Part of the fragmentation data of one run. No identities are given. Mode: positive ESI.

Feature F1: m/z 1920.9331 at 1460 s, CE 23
164.529;58.0%
167.756;69.2%
178.128;70.4%
281.664;84.3%
298.130;64.1%
345.703;80.7%
361.502;73.0%
380.946;76.8%
404.972;71.6%
864.954;70.1%
891.688;78.1%
1238.070;88.2%
1860.094;100.0%

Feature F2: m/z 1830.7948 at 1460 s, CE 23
151.037;27.5%
173.240;27.1%
202.078;100.0%
203.085;24.9%
332.524;26.2%
1675.503;29.7%

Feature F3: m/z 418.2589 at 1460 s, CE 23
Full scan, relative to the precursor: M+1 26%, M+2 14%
57.927;18.5%
76.947;18.5%
88.978;19.3%
202.077;100.0%
228.970;23.3%
342.688;18.3%
342.914;16.7%
398.076;21.1%

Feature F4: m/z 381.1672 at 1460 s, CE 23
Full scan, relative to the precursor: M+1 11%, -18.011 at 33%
51.063;6.1%
84.086;5.3%
202.078;36.5%
203.082;7.0%
303.262;5.7%
381.167;100.0%

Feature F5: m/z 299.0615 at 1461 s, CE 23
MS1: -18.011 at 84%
81.912;14.9%
87.112;12.5%
202.078;100.0%
228.965;30.1%

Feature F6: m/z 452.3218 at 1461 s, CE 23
63.962;18.9%
81.970;17.7%
85.033;20.7%
90.124;18.4%
96.865;23.9%
103.088;18.8%
168.087;19.8%
185.038;23.8%
202.078;100.0%
203.082;26.2%
264.823;17.2%
300.169;18.8%
331.811;18.7%

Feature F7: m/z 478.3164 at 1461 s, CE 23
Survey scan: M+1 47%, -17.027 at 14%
85.016;19.2%
87.121;23.0%
121.886;25.7%
202.078;100.0%
207.794;19.8%
305.088;20.5%
357.076;20.1%
406.901;22.2%
410.937;20.4%

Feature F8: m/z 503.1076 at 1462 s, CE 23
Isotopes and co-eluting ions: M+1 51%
77.935;15.5%
149.046;17.5%
167.055;14.0%
180.068;14.3%
202.078;100.0%
234.087;16.8%
281.052;26.4%
299.062;35.6%
357.435;14.0%
415.038;44.8%
471.664;19.4%
503.106;16.3%

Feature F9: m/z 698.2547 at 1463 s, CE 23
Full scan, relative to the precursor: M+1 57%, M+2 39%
145.965;100.0%
194.969;76.5%
507.114;88.9%
544.009;85.4%

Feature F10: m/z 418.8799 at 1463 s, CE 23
83.117;100.0%
119.971;73.1%
167.032;83.5%
179.797;75.1%
248.910;87.8%
361.988;77.8%
366.701;87.6%

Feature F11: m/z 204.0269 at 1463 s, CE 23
51.030;14.3%
55.034;12.7%
148.981;14.2%
190.160;13.7%
204.027;100.0%

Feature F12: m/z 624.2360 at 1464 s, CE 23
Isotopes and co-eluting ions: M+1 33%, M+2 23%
73.925;72.9%
79.934;75.8%
144.104;79.4%
210.848;75.2%
511.422;100.0%

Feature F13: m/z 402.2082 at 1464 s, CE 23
68.112;96.1%
114.564;96.9%
172.037;90.7%
213.655;91.3%
325.617;97.5%
328.992;100.0%

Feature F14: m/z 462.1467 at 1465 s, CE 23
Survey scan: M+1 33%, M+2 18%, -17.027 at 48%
61.277;53.3%
61.364;59.8%
63.278;45.5%
66.444;46.0%
72.629;44.6%
78.509;60.7%
94.549;47.4%
95.627;50.3%
121.314;47.7%
129.642;47.2%
134.592;64.6%
228.963;100.0%
318.876;54.9%

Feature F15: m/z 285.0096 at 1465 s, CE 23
54.080;100.0%
91.950;73.5%
91.954;72.9%
130.123;73.8%
163.124;80.1%
172.213;69.8%
228.964;95.1%
272.198;72.8%

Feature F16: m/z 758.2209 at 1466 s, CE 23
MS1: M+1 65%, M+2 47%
87.000;5.9%
139.854;5.6%
149.045;6.6%
167.056;10.2%
202.089;9.5%
221.085;17.8%
225.043;13.4%
239.095;14.1%
281.051;46.9%
295.103;7.3%
299.062;100.0%
320.327;6.1%
341.018;11.7%
355.070;46.8%
359.028;35.6%
415.036;47.7%
429.088;61.3%
444.091;5.8%
503.107;51.1%

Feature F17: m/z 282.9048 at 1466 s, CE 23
61.088;99.3%
83.949;89.4%
147.809;92.4%
189.187;100.0%
213.877;99.1%

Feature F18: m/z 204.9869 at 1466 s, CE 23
88.978;16.4%
100.054;10.6%
121.032;11.0%
204.987;100.0%

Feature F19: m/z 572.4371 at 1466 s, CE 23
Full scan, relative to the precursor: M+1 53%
174.122;84.2%
271.285;95.2%
329.080;88.6%
330.162;90.9%
332.378;100.0%
559.772;80.5%

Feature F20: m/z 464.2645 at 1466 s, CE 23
65.089;92.4%
84.899;90.9%
89.094;95.0%
94.119;100.0%
142.871;93.7%
277.274;87.2%

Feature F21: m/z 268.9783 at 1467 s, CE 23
63.088;43.3%
104.138;52.6%
180.894;48.1%
202.089;100.0%
228.967;69.2%
253.288;57.1%

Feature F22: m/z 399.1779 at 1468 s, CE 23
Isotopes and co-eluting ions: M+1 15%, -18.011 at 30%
51.920;2.0%
61.084;2.1%
83.882;2.5%
105.902;2.1%
130.906;2.2%
141.961;2.2%
326.827;2.2%
365.444;2.7%
399.178;100.0%

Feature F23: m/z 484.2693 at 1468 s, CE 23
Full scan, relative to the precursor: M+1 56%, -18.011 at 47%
88.978;36.5%
228.965;100.0%
345.092;40.0%
450.468;36.3%
484.276;96.8%

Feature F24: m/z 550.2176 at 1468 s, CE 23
88.978;33.4%
114.989;29.3%
202.089;58.3%
228.964;100.0%
260.811;33.0%
399.711;28.4%
507.008;41.3%
511.937;35.4%
543.485;31.9%

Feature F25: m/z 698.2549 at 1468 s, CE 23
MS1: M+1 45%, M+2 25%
96.050;93.1%
102.061;86.2%
112.865;83.5%
208.779;85.1%
652.820;100.0%

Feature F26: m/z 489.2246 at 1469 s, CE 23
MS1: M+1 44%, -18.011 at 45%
52.945;4.6%
55.012;4.7%
90.957;4.4%
176.129;4.6%
183.879;4.4%
229.194;5.2%
418.994;6.1%
489.225;100.0%

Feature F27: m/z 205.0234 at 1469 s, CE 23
88.978;16.5%
124.928;10.9%
161.081;11.3%
205.023;100.0%

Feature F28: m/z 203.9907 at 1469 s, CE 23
131.961;22.9%
203.991;100.0%

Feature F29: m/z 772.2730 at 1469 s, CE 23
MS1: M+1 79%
83.009;80.2%
130.905;76.3%
191.095;69.2%
228.966;100.0%
330.219;82.6%
395.191;65.8%

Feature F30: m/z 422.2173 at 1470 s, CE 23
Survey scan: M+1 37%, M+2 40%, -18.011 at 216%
59.012;33.3%
65.883;30.9%
73.104;32.9%
116.152;32.1%
202.066;58.5%
228.961;100.0%

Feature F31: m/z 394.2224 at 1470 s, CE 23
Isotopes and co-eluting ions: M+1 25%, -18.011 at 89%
66.545;66.0%
95.335;61.4%
99.576;66.1%
149.604;73.1%
208.042;67.6%
225.708;62.2%
228.966;100.0%

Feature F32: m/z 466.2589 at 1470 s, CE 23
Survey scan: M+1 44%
81.890;86.3%
101.960;85.5%
228.961;100.0%
261.317;84.8%
412.098;81.6%

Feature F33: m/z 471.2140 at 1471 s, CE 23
93.047;15.5%
147.994;14.7%
154.015;15.0%
202.089;29.7%
471.214;100.0%

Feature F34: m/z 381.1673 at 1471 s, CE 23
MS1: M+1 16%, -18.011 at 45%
228.960;12.0%
228.973;11.2%
231.940;6.1%
381.167;100.0%

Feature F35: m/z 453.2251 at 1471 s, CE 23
64.929;15.8%
70.921;13.3%
71.891;13.3%
73.927;12.1%
80.981;12.1%
228.965;100.0%
453.224;60.2%

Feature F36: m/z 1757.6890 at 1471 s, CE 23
201.182;56.6%
202.089;100.0%
222.353;48.6%
252.406;48.2%
255.062;54.0%
288.103;52.9%
347.223;54.9%
627.334;62.5%
867.460;56.9%
893.401;54.8%
1126.643;63.5%
1571.475;80.7%

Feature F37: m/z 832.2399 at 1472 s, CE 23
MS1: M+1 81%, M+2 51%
155.980;8.9%
221.085;11.2%
228.958;9.1%
228.970;14.4%
231.226;7.3%
239.094;12.5%
281.051;19.7%
299.062;17.2%
355.070;100.0%
359.028;11.5%
429.089;11.8%
503.108;8.1%

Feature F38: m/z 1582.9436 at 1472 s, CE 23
195.412;52.1%
202.089;100.0%
208.373;51.3%
222.738;63.7%
272.970;51.1%
325.696;58.0%
488.817;60.8%
1397.351;56.6%

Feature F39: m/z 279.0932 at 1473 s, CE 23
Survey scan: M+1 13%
58.035;4.3%
94.930;5.2%
179.141;5.1%
279.093;100.0%

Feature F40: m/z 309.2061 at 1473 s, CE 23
73.069;82.9%
121.135;78.6%
205.023;92.7%
228.962;100.0%
288.811;83.6%

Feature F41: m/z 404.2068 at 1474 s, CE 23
83.066;73.3%
157.962;82.1%
228.969;100.0%
258.197;85.3%

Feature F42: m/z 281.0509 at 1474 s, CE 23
61.962;26.7%
76.880;26.1%
281.051;100.0%

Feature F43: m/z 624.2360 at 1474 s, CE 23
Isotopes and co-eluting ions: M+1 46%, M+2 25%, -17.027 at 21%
88.054;43.4%
127.018;48.7%
148.833;44.9%
202.066;100.0%
228.970;85.1%
385.198;51.6%
471.835;55.6%

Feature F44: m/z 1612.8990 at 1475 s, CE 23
182.097;100.0%
261.842;84.4%
997.446;82.8%
1344.587;92.1%
1353.992;90.7%

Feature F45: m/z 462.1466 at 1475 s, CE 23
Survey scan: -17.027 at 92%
87.909;97.2%
88.978;88.3%
148.117;84.0%
162.176;91.7%
185.985;76.6%
253.098;100.0%

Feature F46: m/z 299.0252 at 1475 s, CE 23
80.918;21.2%
113.103;21.6%
148.080;21.4%
159.054;21.3%
181.885;20.7%
225.128;46.3%
228.957;53.3%
228.973;100.0%

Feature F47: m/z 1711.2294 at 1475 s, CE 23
186.427;27.7%
189.306;24.1%
202.078;100.0%
209.666;28.1%
447.435;28.1%

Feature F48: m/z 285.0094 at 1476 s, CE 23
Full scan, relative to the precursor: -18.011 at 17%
122.023;21.3%
156.873;17.2%
179.869;16.6%
202.078;100.0%
228.960;25.3%

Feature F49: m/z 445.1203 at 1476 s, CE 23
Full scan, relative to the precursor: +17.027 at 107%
52.901;19.8%
198.205;15.5%
202.078;100.0%
203.083;16.0%
222.998;15.5%
228.970;22.5%
418.230;14.3%

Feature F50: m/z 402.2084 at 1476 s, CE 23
55.025;29.9%
69.037;28.8%
125.945;29.0%
191.838;30.0%
202.078;100.0%
228.969;31.9%
234.759;33.1%
274.168;31.7%
300.205;32.9%
396.074;31.7%

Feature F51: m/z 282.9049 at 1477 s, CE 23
90.025;17.6%
101.062;18.6%
195.914;15.4%
202.078;100.0%
212.066;18.9%

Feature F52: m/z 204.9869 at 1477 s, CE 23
47.008;15.4%
88.978;22.3%
93.958;12.7%
96.950;12.8%
172.922;14.9%
202.078;78.2%
204.987;100.0%

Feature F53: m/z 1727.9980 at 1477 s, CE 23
155.814;20.6%
202.078;100.0%
228.963;47.2%
234.484;23.3%
242.018;18.0%
289.556;20.7%
448.674;24.8%
565.556;19.2%
1378.200;20.6%

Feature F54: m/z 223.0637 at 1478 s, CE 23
66.942;13.2%
161.820;13.3%
199.960;16.4%
202.078;64.7%
223.064;100.0%

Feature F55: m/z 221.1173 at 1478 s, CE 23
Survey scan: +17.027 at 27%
79.871;4.7%
79.924;4.5%
82.969;4.2%
90.977;26.6%
112.124;4.1%
171.083;4.4%
202.078;25.0%
221.117;100.0%

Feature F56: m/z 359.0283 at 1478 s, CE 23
69.975;22.6%
202.078;100.0%
218.176;19.7%

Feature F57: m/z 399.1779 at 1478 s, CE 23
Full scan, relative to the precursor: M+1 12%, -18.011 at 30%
57.899;3.0%
68.027;2.4%
399.178;100.0%

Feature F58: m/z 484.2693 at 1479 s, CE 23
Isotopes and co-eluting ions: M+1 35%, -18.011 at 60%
75.907;25.2%
228.968;48.1%
326.904;32.1%
484.274;100.0%

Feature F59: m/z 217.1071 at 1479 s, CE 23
58.017;20.8%
96.905;21.3%
97.984;20.0%
169.091;21.2%
217.106;100.0%

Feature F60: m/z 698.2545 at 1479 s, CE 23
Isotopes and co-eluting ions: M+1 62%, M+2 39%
175.802;46.1%
228.965;100.0%
270.175;55.8%
284.947;62.7%
369.122;76.7%
460.539;59.1%
537.744;53.1%

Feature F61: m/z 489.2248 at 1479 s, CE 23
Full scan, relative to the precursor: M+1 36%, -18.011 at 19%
143.866;5.3%
228.967;8.8%
404.218;5.7%
489.225;100.0%

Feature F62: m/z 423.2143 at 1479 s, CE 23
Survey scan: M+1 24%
116.911;6.1%
127.107;6.1%
165.943;5.6%
197.184;5.4%
241.799;5.9%
248.294;7.0%
323.180;5.8%
423.215;100.0%

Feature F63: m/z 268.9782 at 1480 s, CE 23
52.701;75.8%
63.121;67.5%
66.163;73.2%
66.540;73.7%
69.344;73.3%
69.565;74.1%
85.661;85.3%
116.938;69.8%
173.049;78.0%
229.473;100.0%
255.422;84.1%

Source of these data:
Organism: Homo sapiens
Mass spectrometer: Thermo Orbitrap Exploris 240
Sample: material: cultured fibroblast cells; time: 48 hours post infection; treatment: mock infection; strain: HFF-hTERT fibroblasts; infection status: Uninfected; chromatography: Reversed phase; Phenomenex Kinetex C18 (100 x 2.1mm,2.6um)
Study: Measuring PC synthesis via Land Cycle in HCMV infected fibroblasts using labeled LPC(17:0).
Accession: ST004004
